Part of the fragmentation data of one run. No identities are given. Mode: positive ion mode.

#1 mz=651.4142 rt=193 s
m_z = np.array([59.0625, 293.2269, 306.2747, 307.1794, 307.2349, 307.2496, 311.2447, 345.2137, 367.2546, 367.2825, 399.2945, 569.2531, 577.5283, 591.5118, 609.5181, 633.5217, 651.4139])
ab = np.array([3, 3, 1, 1, 2, 3, 1, 3, 1, 17, 9, 3, 1, 2, 2, 6, 100])

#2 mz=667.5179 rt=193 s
m_z = np.array([309.2087, 323.2253, 327.2223, 383.2469, 607.4915, 649.5131, 667.5181])
ab = np.array([18, 9, 1, 3, 10, 1, 100])

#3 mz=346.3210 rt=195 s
m_z = np.array([57.0721, 95.0852, 98.9849, 174.9908, 252.9976, 253.2556, 254.2545, 272.2661, 328.2920, 329.0060])
ab = np.array([3, 3, 4, 3, 3, 5, 24, 6, 100, 10])

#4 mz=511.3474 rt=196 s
m_z = np.array([59.0627, 86.0997, 104.1078, 184.0727, 185.0832, 240.2361, 291.2364, 293.1931, 325.2171, 369.3237, 369.3354, 370.3386, 415.2545, 431.2327, 455.1291, 476.2192, 476.2419, 493.3567, 511.3506])
ab = np.array([11, 2, 2, 2, 2, 1, 1, 3, 6, 1, 2, 10, 2, 1, 3, 3, 1, 4, 100])

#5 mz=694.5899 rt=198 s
m_z = np.array([350.3030, 367.2848, 414.2662, 579.5308, 634.4643, 694.5932])
ab = np.array([100, 18, 3, 34, 4, 40])

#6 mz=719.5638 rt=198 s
m_z = np.array([184.0713, 329.2424, 413.2662, 441.2989, 441.3232, 578.5259, 604.5367, 659.2800, 659.3269, 675.4896])
ab = np.array([4, 20, 100, 6, 3, 4, 37, 29, 4, 11])

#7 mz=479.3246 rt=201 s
m_z = np.array([59.0625, 88.0780, 88.1124, 89.1151, 479.3262])
ab = np.array([22, 2, 51, 9, 100])

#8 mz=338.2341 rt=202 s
m_z = np.array([59.0621, 60.0654, 60.0821, 149.0240, 279.1609, 280.0906, 321.2745])
ab = np.array([100, 14, 19, 4, 6, 5, 4])

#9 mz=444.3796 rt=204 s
m_z = np.array([59.0620, 88.1123, 185.1143, 199.1693, 310.2120, 311.2932, 323.2317, 324.2272, 363.2903, 377.2969, 384.2491, 395.3176, 399.2478, 409.3681, 411.0916, 427.3012, 427.3302, 427.3638, 427.3862, 444.3789])
ab = np.array([29, 1, 2, 1, 1, 3, 1, 6, 1, 1, 1, 1, 1, 2, 1, 1, 1, 1, 2, 100])

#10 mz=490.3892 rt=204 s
m_z = np.array([100.1115, 111.0455, 185.0906, 217.1089, 313.2722, 371.2584, 432.3496, 441.3271, 455.3337, 472.2687, 473.3402, 490.3836])
ab = np.array([37, 4, 4, 7, 45, 3, 7, 4, 100, 4, 12, 91])

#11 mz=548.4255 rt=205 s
m_z = np.array([59.0506, 115.1101, 117.0925, 119.0846, 133.0614, 145.1038, 173.1558, 231.1972, 233.1730, 263.1313, 289.2296, 397.1912, 411.1781, 463.3529, 488.2310, 489.2632, 531.2669, 539.9139, 540.4097, 548.4276])
ab = np.array([3, 5, 5, 28, 5, 4, 6, 5, 8, 7, 4, 12, 11, 4, 9, 4, 91, 31, 3, 100])

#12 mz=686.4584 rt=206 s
m_z = np.array([149.0227, 167.0329, 205.0851, 261.1471, 279.1588, 391.2806, 408.3091, 686.4658])
ab = np.array([21, 5, 6, 3, 29, 100, 4, 15])

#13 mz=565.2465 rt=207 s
m_z = np.array([143.0864, 205.0396, 215.1410, 223.0497, 241.0641, 271.2237, 279.1142, 331.1555, 335.1671, 355.0709, 356.0720, 397.0531, 397.0760, 424.3447, 444.9325, 453.1121, 453.1373, 509.1783, 509.2047, 533.4039, 565.2474])
ab = np.array([2, 1, 3, 6, 2, 1, 9, 1, 2, 1, 3, 1, 3, 3, 1, 3, 5, 12, 5, 1, 100])

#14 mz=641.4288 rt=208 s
m_z = np.array([219.1740, 301.1422, 363.2471, 624.3892, 624.4118, 641.4318])
ab = np.array([89, 5, 7, 7, 6, 100])

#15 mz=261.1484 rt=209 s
m_z = np.array([88.1207, 95.0866, 98.9748, 99.9804, 139.9987, 140.9590, 141.0037, 142.0798, 158.9956, 159.0295, 159.9994, 160.0383, 201.0699, 219.0791, 220.0548, 244.1953])
ab = np.array([16, 6, 100, 41, 21, 10, 43, 7, 28, 22, 26, 35, 48, 9, 4, 5])

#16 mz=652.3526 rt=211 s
m_z = np.array([88.1126, 261.1161, 414.2843, 548.3019, 635.3444, 652.3527])
ab = np.array([11, 1, 1, 1, 1, 100])

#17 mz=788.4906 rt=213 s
m_z = np.array([184.0729, 398.3057, 603.5359, 673.6387])
ab = np.array([25, 4, 100, 4])

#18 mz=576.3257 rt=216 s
m_z = np.array([119.0855, 133.0640, 205.0855, 263.1277, 279.1603, 280.1624, 281.1643, 397.2020, 411.1765, 531.2734, 559.3086])
ab = np.array([21, 6, 3, 3, 5, 5, 5, 18, 5, 100, 4])

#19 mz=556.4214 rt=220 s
m_z = np.array([88.1126, 89.0584, 133.0617, 133.0861, 166.0854, 177.0908, 223.0994, 224.0657, 269.1049, 278.1475, 357.0692, 371.2260, 371.2553, 373.1025, 405.2005, 414.2580, 489.4299, 507.4247, 521.1190, 521.1445, 521.3631, 521.4403, 538.4515, 539.2444, 539.2799, 539.4117])
ab = np.array([3, 6, 5, 15, 3, 100, 3, 3, 5, 5, 8, 96, 6, 11, 7, 5, 3, 4, 6, 4, 10, 16, 4, 9, 11, 27])

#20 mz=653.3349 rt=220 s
m_z = np.array([181.0257, 369.1817, 447.1672, 524.2062, 541.1562, 580.2636, 597.2190, 621.3087, 636.3288])
ab = np.array([8, 100, 28, 3, 16, 10, 33, 7, 38])

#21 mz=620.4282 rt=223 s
m_z = np.array([88.1124, 155.0153, 155.1061, 155.1176, 184.0713, 198.1495, 229.1421, 291.1143, 294.3175, 307.2939, 309.1019, 309.1205, 334.1379, 352.1407, 392.2929, 466.3478, 479.4014, 479.4133, 525.2233, 542.9342, 602.3951, 602.4214, 603.3423, 618.5103, 620.4252])
ab = np.array([1, 1, 3, 1, 6, 2, 20, 1, 4, 3, 1, 1, 4, 3, 10, 1, 2, 6, 1, 1, 2, 4, 1, 2, 100])

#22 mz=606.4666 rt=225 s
m_z = np.array([59.0502, 115.1122, 117.0888, 157.1251, 173.1521, 175.1344, 184.0724, 186.0741, 189.1449, 231.1975, 233.1760, 269.7183, 289.2415, 291.2083, 298.7336, 327.7590, 347.2651, 349.2516, 405.3236, 407.2898, 407.3040, 463.3738, 482.3875, 588.4037, 588.4550, 597.9459, 598.4580, 604.5667, 606.4664])
ab = np.array([3, 2, 2, 1, 8, 2, 3, 1, 1, 2, 2, 2, 2, 1, 1, 1, 1, 1, 3, 1, 1, 1, 1, 1, 1, 14, 4, 1, 100])

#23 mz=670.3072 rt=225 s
m_z = np.array([541.1552, 597.2194, 653.2806, 670.3098])
ab = np.array([6, 19, 100, 25])

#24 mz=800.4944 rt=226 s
m_z = np.array([59.0637, 149.0235, 150.0220, 167.0338, 261.1451, 279.1624, 280.1552, 391.2829, 392.2847, 393.2877, 408.2945, 685.6123, 685.6458, 782.5490, 782.6676, 797.9273, 800.4919])
ab = np.array([3, 5, 2, 3, 2, 2, 1, 24, 31, 9, 2, 3, 2, 2, 2, 2, 100])

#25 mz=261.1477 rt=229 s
m_z = np.array([59.0620, 95.0852, 98.9760, 99.9799, 140.0007, 141.0041, 142.0780, 158.9917, 159.0344, 160.0375, 244.1123])
ab = np.array([6, 5, 100, 23, 32, 17, 6, 16, 6, 13, 16])

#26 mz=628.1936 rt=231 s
m_z = np.array([207.0311, 223.0627, 241.0744, 266.9979, 281.0508, 297.0814, 341.0176, 355.0694, 371.1007, 389.1102, 429.0883, 445.1194, 593.1558, 611.1638, 628.1932])
ab = np.array([7, 29, 4, 19, 20, 10, 19, 90, 100, 3, 19, 32, 11, 9, 56])

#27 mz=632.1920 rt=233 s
m_z = np.array([223.0639, 224.0641, 225.0619, 226.0592, 266.9982, 267.9974, 268.9959, 269.9969, 281.0519, 282.0520, 283.0483, 284.0493, 285.0476, 299.0779, 343.0158, 344.0182, 345.0150, 355.0708, 356.0696, 357.0678, 358.0683, 359.0663, 371.1011, 372.1024, 373.0975, 374.0994, 375.0966, 431.0847, 432.0913, 433.0842, 447.1185, 448.1185, 449.1163, 597.1544, 615.1623, 632.1910])
ab = np.array([8, 4, 11, 3, 3, 3, 8, 3, 3, 3, 8, 3, 3, 4, 7, 3, 5, 7, 10, 39, 17, 24, 8, 11, 51, 21, 31, 6, 3, 8, 10, 7, 14, 10, 8, 100])

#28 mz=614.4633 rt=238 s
m_z = np.array([88.1160, 147.0659, 177.0917, 207.0349, 281.0635, 335.1352, 336.1240, 336.1462, 355.0708, 357.0839, 374.0924, 413.2743, 415.0632, 415.2477, 431.0890, 475.0152, 489.0569, 489.0804, 553.2686, 579.0826, 579.4460, 597.1459, 614.4644])
ab = np.array([1, 1, 14, 1, 3, 4, 6, 1, 3, 1, 1, 1, 2, 5, 3, 3, 4, 1, 1, 2, 1, 4, 100])

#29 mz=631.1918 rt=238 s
m_z = np.array([207.0337, 223.0609, 224.0627, 225.0612, 226.0633, 266.9995, 267.9966, 268.9997, 269.9968, 281.0506, 282.0514, 283.0483, 284.0456, 297.0889, 299.0802, 341.0239, 342.0195, 343.0165, 344.0151, 355.0674, 356.0692, 357.0675, 358.0714, 371.1002, 372.1026, 373.0991, 374.0981, 430.0887, 431.0873, 432.0876, 446.1161, 447.1211, 448.1209, 596.1539, 614.1725, 631.1901])
ab = np.array([2, 7, 8, 7, 3, 4, 4, 5, 3, 5, 4, 5, 4, 3, 2, 3, 4, 6, 4, 12, 21, 26, 28, 13, 27, 29, 39, 3, 6, 8, 7, 8, 14, 9, 7, 100])

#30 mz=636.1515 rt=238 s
m_z = np.array([59.0508, 115.1095, 117.0892, 157.1246, 173.1530, 174.1570, 175.1331, 231.1923, 233.1738, 270.2484, 289.2406, 291.2137, 298.7340, 299.2379, 301.1407, 327.7708, 347.2769, 358.1074, 406.3280, 424.3113, 522.9586, 556.4476, 575.7979, 576.3263, 627.4636, 627.4878, 627.9852, 636.1502])
ab = np.array([5, 2, 3, 1, 8, 2, 2, 3, 3, 1, 2, 1, 1, 1, 1, 1, 1, 1, 1, 1, 1, 1, 1, 1, 6, 5, 1, 100])

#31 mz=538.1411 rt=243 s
m_z = np.array([207.0323, 223.0622, 225.0428, 281.0509, 297.0808, 299.0593, 385.2931, 404.3061, 480.2733, 503.1003, 503.1190, 521.1161, 538.1462])
ab = np.array([33, 83, 3, 100, 26, 20, 3, 3, 5, 6, 6, 44, 55])

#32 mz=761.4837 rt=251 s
m_z = np.array([179.1053, 184.0724, 219.1729, 688.3925, 744.4564, 761.4830])
ab = np.array([2, 5, 58, 2, 8, 100])

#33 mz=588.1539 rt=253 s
m_z = np.array([95.0927, 135.0620, 193.0413, 197.0793, 313.2385, 326.9683, 383.3410, 387.0156, 388.9929, 403.0325, 415.0181, 415.0472, 465.0534, 465.8182, 465.8547, 477.0345, 477.0573, 477.0890, 481.0681, 481.0929, 493.0851, 493.1124, 553.0998, 553.1189, 553.1365, 571.1038, 588.1471])
ab = np.array([4, 54, 4, 6, 32, 74, 9, 24, 12, 35, 9, 76, 69, 3, 10, 3, 52, 15, 27, 58, 54, 33, 5, 11, 41, 7, 100])

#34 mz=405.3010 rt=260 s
m_z = np.array([57.0736, 71.0865, 85.1030, 113.1352, 127.1477, 149.0238, 237.2394, 238.2263, 256.9083, 259.9350, 261.1425, 275.1631, 279.1524, 322.1844, 370.2665, 370.3031, 388.1829, 405.2953])
ab = np.array([23, 27, 19, 4, 11, 58, 4, 2, 6, 2, 18, 18, 10, 2, 11, 13, 9, 100])

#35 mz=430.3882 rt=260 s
m_z = np.array([98.0982, 116.1076, 156.1369, 174.1471, 297.2780, 395.3478, 412.3683, 412.3852, 413.3542, 430.3885])
ab = np.array([1, 1, 3, 12, 12, 1, 1, 1, 1, 100])

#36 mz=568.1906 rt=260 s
m_z = np.array([147.0627, 207.0266, 221.0736, 221.0882, 223.0624, 237.0819, 237.0958, 266.9956, 281.0502, 326.9619, 341.0156, 341.0323, 355.0713, 371.0984, 399.3153, 403.9229, 415.0324, 417.3088, 429.0823, 441.8705, 503.1021, 503.4282, 519.1343, 533.4764, 551.3364, 551.3892, 566.3690])
ab = np.array([12, 9, 4, 4, 25, 27, 3, 18, 51, 12, 13, 3, 68, 90, 10, 4, 7, 7, 3, 3, 39, 4, 100, 4, 5, 21, 4])

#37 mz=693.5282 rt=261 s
m_z = np.array([173.1524, 231.1907, 265.2578, 301.1380, 302.1428, 303.1492, 413.2678, 414.2721, 415.2722, 578.5237, 633.3641, 633.8187, 676.5016, 685.0211, 693.5281])
ab = np.array([3, 2, 1, 9, 15, 8, 22, 47, 39, 48, 2, 2, 6, 5, 100])

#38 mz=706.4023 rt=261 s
m_z = np.array([88.1135, 111.0901, 184.0723, 301.1449, 302.1453, 339.2973, 413.2672, 427.2963, 428.2672, 428.2820, 521.2814, 521.3040, 547.4724, 591.5068, 591.5236, 591.5366, 671.4272, 671.4894, 686.4131, 706.4012])
ab = np.array([12, 1, 21, 3, 2, 1, 10, 1, 2, 2, 1, 1, 2, 2, 2, 2, 1, 1, 2, 100])

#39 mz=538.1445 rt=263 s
m_z = np.array([207.0319, 209.0094, 223.0629, 225.0428, 281.0511, 297.0822, 299.0587, 397.3673, 503.1075, 521.1143, 538.1398])
ab = np.array([38, 3, 100, 4, 82, 11, 18, 10, 11, 61, 53])

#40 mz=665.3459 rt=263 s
m_z = np.array([59.0624, 88.1141, 119.0854, 133.0625, 235.1575, 237.1647, 279.1138, 279.1298, 307.1099, 307.1290, 369.2121, 369.2371, 411.1693, 411.1866, 413.1987, 429.1684, 429.2021, 441.1870, 531.2765, 545.2584, 547.3466, 550.4691, 550.4837, 607.4559, 647.2097, 648.4761, 665.3458])
ab = np.array([3, 2, 7, 6, 1, 17, 2, 2, 1, 2, 1, 2, 6, 2, 2, 1, 4, 3, 5, 2, 1, 1, 3, 3, 2, 2, 100])

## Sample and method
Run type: pooled QC
Title: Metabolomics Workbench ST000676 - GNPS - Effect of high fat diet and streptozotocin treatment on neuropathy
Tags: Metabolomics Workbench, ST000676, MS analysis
